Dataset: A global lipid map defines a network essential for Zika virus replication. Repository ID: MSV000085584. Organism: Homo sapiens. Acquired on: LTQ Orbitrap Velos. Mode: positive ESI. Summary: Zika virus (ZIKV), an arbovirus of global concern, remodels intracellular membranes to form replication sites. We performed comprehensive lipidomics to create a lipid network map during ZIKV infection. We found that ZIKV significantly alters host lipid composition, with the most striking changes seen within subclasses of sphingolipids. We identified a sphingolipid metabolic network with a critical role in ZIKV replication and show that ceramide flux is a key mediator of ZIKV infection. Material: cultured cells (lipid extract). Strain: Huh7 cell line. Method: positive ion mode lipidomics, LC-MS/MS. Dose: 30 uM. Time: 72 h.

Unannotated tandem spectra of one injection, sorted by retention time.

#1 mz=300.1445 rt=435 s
282.312: 10000, 273.169: 1823, 272.257: 1649, 264.266: 1569, 259.192: 1035, 258.227: 759, 183.225: 680, 176.137: 1591, 134.127: 1107, 72.023: 793

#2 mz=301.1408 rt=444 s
301.143: 10000, 245.079: 102

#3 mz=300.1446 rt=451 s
283.252: 1244, 282.259: 10000, 273.255: 1022, 258.038: 367, 241.040: 624, 222.223: 262, 184.122: 420, 172.204: 341, 169.133: 268, 106.123: 388

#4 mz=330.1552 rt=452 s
330.157: 10000, 186.058: 635, 145.105: 389

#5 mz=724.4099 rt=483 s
708.664: 1037, 707.627: 4446, 706.564: 4202, 689.449: 875, 688.377: 1547, 638.459: 5854, 637.431: 10000, 626.679: 1660, 621.321: 1611, 606.196: 692

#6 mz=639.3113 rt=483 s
639.313: 1255, 583.250: 10000, 582.247: 3621, 527.187: 3406, 526.184: 2117, 395.092: 665, 394.090: 953, 393.087: 612, 338.028: 388, 337.024: 443

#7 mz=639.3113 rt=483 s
584.021: 667, 583.302: 8472, 582.408: 10000, 581.438: 1350, 527.303: 314, 526.315: 374, 525.310: 106

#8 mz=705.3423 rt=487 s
688.590: 1186, 687.642: 3862, 684.039: 820, 673.665: 1020, 669.356: 2167, 646.548: 10000, 644.845: 1278, 628.927: 829, 522.359: 977, 399.305: 1458

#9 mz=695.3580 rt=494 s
678.623: 10000, 677.698: 2421, 659.357: 5898, 657.434: 1743, 637.479: 3118, 636.411: 2192, 634.240: 1992, 597.652: 1558, 308.270: 2152, 307.274: 2310

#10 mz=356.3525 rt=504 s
339.353: 2374, 338.324: 10000, 320.237: 807, 311.315: 583, 296.151: 1371, 269.229: 1187, 264.277: 518, 258.260: 525, 230.217: 763, 229.253: 750

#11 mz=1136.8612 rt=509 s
1128.449: 2112, 1120.076: 10000, 1119.226: 8569, 1101.262: 3123, 1080.206: 2744, 1079.281: 5015, 1050.668: 2771, 570.844: 3313, 405.410: 2343, 289.269: 2245

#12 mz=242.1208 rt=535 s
224.262: 10000, 207.078: 2891, 205.940: 1362, 200.227: 1724, 184.977: 571, 183.169: 580, 182.234: 457, 137.135: 476, 95.110: 481, 71.023: 1383

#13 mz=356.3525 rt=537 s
356.349: 10000, 339.175: 239, 338.322: 1207, 315.233: 110, 297.307: 68, 296.228: 102, 286.968: 88, 269.190: 94, 268.212: 88, 242.178: 62

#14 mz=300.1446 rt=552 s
283.339: 10000, 282.350: 9360, 274.264: 483, 272.277: 742, 265.281: 535, 264.280: 372, 253.283: 379, 230.154: 609, 212.188: 920, 199.193: 213

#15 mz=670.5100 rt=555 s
670.504: 844, 654.571: 230, 653.549: 10000, 652.584: 1227, 635.004: 176, 612.453: 261, 610.233: 143, 459.352: 206, 415.419: 301, 283.250: 5474

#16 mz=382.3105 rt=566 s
365.404: 853, 363.424: 2502, 341.252: 942, 323.311: 777, 322.204: 2277, 321.223: 940, 301.285: 623, 300.267: 10000, 173.178: 570, 131.052: 584

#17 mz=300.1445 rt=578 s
284.336: 884, 283.264: 10000, 273.229: 2107, 268.875: 798, 268.168: 1230, 264.055: 1375, 258.772: 3174, 256.315: 1169, 254.286: 869, 236.189: 941

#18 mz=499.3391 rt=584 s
482.416: 6878, 481.401: 10000, 470.574: 2207, 462.328: 2298, 441.281: 5565, 439.216: 5396, 403.349: 2561, 383.104: 2351, 371.145: 3025, 199.151: 2274

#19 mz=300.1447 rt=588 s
284.023: 482, 283.217: 2739, 282.301: 10000, 273.311: 2129, 268.309: 679, 240.274: 2032, 239.148: 350, 213.254: 369, 154.041: 855, 148.074: 349

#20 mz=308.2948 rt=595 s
263.261: 1080, 245.282: 1721, 226.121: 966, 218.159: 7695, 198.182: 1306, 176.102: 10000, 171.112: 6221, 170.149: 1606, 156.151: 1015, 129.030: 4446

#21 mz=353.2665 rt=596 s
353.266: 10000, 173.116: 109, 172.123: 71, 171.120: 105

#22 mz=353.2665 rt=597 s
336.395: 2888, 335.412: 10000, 334.324: 2240, 261.234: 809, 221.071: 2588, 220.198: 1857, 219.254: 3154, 173.140: 2262, 172.191: 1946, 171.182: 1924

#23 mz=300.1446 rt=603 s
283.206: 2351, 282.311: 10000, 264.276: 1187, 259.003: 471, 240.098: 952, 231.126: 346, 213.153: 391, 194.997: 1064, 132.118: 479, 111.099: 660

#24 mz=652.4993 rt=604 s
635.494: 1541, 634.656: 543, 594.755: 303, 593.309: 225, 359.285: 161, 309.234: 167, 227.846: 651, 227.131: 10000, 172.147: 160, 171.069: 5269

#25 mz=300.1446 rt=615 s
282.319: 10000, 281.306: 760, 273.226: 511, 268.265: 460, 264.307: 574, 258.092: 1361, 237.193: 721, 215.186: 923, 190.198: 815, 113.033: 570

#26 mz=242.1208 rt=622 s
225.157: 7437, 224.269: 10000, 210.260: 331, 207.012: 1682, 205.261: 366, 200.240: 964, 196.184: 345, 186.136: 247, 182.100: 1449, 166.180: 217

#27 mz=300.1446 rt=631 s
283.294: 2186, 282.296: 10000, 245.147: 768, 240.883: 907, 239.302: 625, 216.246: 656, 212.845: 792, 168.070: 629, 106.077: 1984, 93.095: 677

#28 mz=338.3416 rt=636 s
320.354: 3879, 303.345: 10000, 296.363: 1001, 294.303: 968, 282.339: 1664, 223.069: 1342, 184.226: 938, 178.927: 992, 177.101: 950, 137.139: 1083

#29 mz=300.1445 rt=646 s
283.227: 3433, 282.169: 10000, 273.292: 1968, 257.974: 590, 242.293: 1506, 240.959: 721, 196.109: 505, 185.969: 705, 160.181: 507, 105.996: 407

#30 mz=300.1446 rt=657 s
282.320: 10000, 274.304: 642, 272.277: 497, 259.119: 309, 258.194: 337, 254.292: 341, 240.182: 1710, 170.118: 527, 141.099: 386, 106.135: 823

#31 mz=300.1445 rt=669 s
283.166: 1731, 282.285: 10000, 269.182: 784, 268.310: 1118, 264.331: 2019, 244.286: 855, 242.275: 1465, 240.167: 446, 237.156: 656, 106.121: 679

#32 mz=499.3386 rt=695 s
487.732: 5096, 482.342: 10000, 481.299: 4863, 464.388: 3021, 461.137: 3202, 441.445: 6880, 415.403: 3944, 411.380: 3611, 382.935: 5010, 371.203: 3457

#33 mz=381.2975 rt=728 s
381.298: 10000, 325.288: 61, 311.274: 294, 299.273: 347, 285.262: 55, 269.226: 128, 268.218: 81, 173.132: 85

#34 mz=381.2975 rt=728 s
364.425: 571, 362.799: 969, 311.283: 6260, 299.317: 10000, 271.304: 684, 269.269: 2634, 257.220: 583, 255.309: 880, 241.256: 1075, 227.204: 1162

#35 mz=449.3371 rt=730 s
440.698: 2247, 431.528: 10000, 413.480: 3862, 362.366: 4375, 314.292: 1522, 290.310: 2976, 284.192: 1654, 239.203: 1353, 215.190: 1752, 141.099: 1707

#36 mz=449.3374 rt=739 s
431.529: 10000, 417.423: 903, 416.484: 933, 413.227: 1663, 392.355: 1138, 389.071: 1714, 333.133: 1295, 308.174: 1163, 291.204: 2020, 197.132: 852

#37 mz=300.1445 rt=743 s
282.319: 10000, 281.261: 1444, 258.072: 1119, 254.269: 1124, 244.973: 1141, 242.050: 2152, 168.069: 892, 111.054: 1069, 88.051: 812, 81.952: 1251

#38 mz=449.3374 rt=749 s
440.680: 3687, 431.423: 10000, 391.364: 2061, 362.376: 3450, 336.382: 1752, 291.349: 3794, 290.247: 3145, 149.169: 1653, 141.141: 3809, 99.127: 2235

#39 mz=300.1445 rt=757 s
283.211: 10000, 270.785: 917, 269.165: 1660, 268.323: 967, 264.333: 1098, 245.230: 3442, 240.125: 1816, 232.283: 1003, 186.213: 3608, 161.073: 1005

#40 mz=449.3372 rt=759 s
440.759: 1083, 440.054: 955, 439.361: 1296, 431.400: 10000, 391.261: 1048, 389.452: 1317, 362.369: 1333, 334.146: 1273, 291.276: 2529, 290.356: 1345

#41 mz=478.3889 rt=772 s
461.400: 3238, 324.356: 6082, 275.729: 3175, 195.024: 3099, 184.073: 5804, 173.813: 2841, 128.017: 9202, 126.022: 10000, 125.000: 5914, 95.895: 2925

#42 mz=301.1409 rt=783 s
283.281: 8063, 282.323: 10000, 265.319: 1109, 255.277: 1234, 245.216: 3877, 227.271: 2577, 205.135: 2395, 201.166: 1120, 171.222: 1899, 123.167: 2357

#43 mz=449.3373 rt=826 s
431.409: 10000, 414.134: 1659, 405.252: 3064, 391.188: 2900, 371.030: 2189, 353.154: 1650, 333.219: 3052, 291.176: 2052, 142.188: 3088, 141.120: 1815

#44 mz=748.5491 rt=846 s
731.665: 192, 730.610: 3970, 689.515: 483, 565.595: 138, 496.401: 444, 495.045: 456, 494.355: 10000, 478.356: 171, 476.364: 4673, 184.037: 4294

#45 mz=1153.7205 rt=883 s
1136.619: 6169, 1115.831: 6877, 1096.347: 6869, 1095.557: 5720, 1066.073: 10000, 980.562: 6407, 925.460: 6085, 916.308: 5199, 818.633: 8360, 525.925: 5174

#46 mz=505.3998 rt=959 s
497.105: 5464, 489.514: 1594, 488.582: 3552, 487.580: 10000, 463.436: 1448, 460.470: 3657, 445.501: 1343, 439.855: 3408, 408.243: 2742, 283.167: 2996

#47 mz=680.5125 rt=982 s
186.078: 1151, 185.077: 2705, 184.074: 10000, 125.000: 238

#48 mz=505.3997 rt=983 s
497.392: 6885, 489.076: 2382, 488.454: 10000, 486.428: 2686, 478.095: 2430, 469.820: 4380, 455.394: 2979, 431.219: 4070, 419.427: 2239, 405.358: 2076

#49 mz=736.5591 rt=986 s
719.665: 150, 678.570: 1936, 677.737: 128, 595.554: 10000, 552.396: 128, 551.532: 2649, 550.583: 450, 549.574: 365

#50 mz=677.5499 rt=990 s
340.008: 110, 186.078: 1201, 185.077: 2793, 184.073: 10000, 124.999: 179

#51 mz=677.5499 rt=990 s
661.457: 150, 659.683: 906, 185.979: 1377, 185.045: 2151, 184.021: 10000

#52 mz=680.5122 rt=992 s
186.078: 1449, 185.077: 2871, 184.074: 10000, 125.000: 217

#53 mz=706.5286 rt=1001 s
186.078: 1188, 185.077: 2727, 184.074: 10000, 125.000: 273

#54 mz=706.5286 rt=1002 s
186.101: 1295, 185.075: 3103, 184.079: 10000

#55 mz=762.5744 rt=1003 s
705.483: 243, 704.613: 10000, 621.583: 2328, 578.510: 159, 577.608: 6943, 576.611: 1442, 575.622: 977, 476.461: 187, 184.037: 237

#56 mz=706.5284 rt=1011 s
186.078: 1219, 185.077: 2703, 184.074: 10000, 125.000: 242

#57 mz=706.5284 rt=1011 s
186.029: 1354, 185.006: 3354, 184.017: 10000

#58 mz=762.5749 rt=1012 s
733.019: 135, 705.348: 266, 704.590: 10000, 622.637: 153, 621.578: 8657, 577.605: 7651, 576.651: 1266, 575.713: 753, 476.325: 166, 184.110: 418

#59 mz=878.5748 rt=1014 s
861.790: 1289, 860.689: 3037, 842.665: 977, 819.683: 10000, 818.657: 2935, 791.641: 1859, 695.623: 1802, 694.655: 980, 693.745: 997, 550.349: 1123

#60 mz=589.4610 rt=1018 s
531.578: 10000, 515.497: 620, 339.378: 8799, 337.310: 820, 327.294: 8335, 319.286: 706, 313.370: 2744, 277.305: 946, 253.188: 632, 245.271: 557
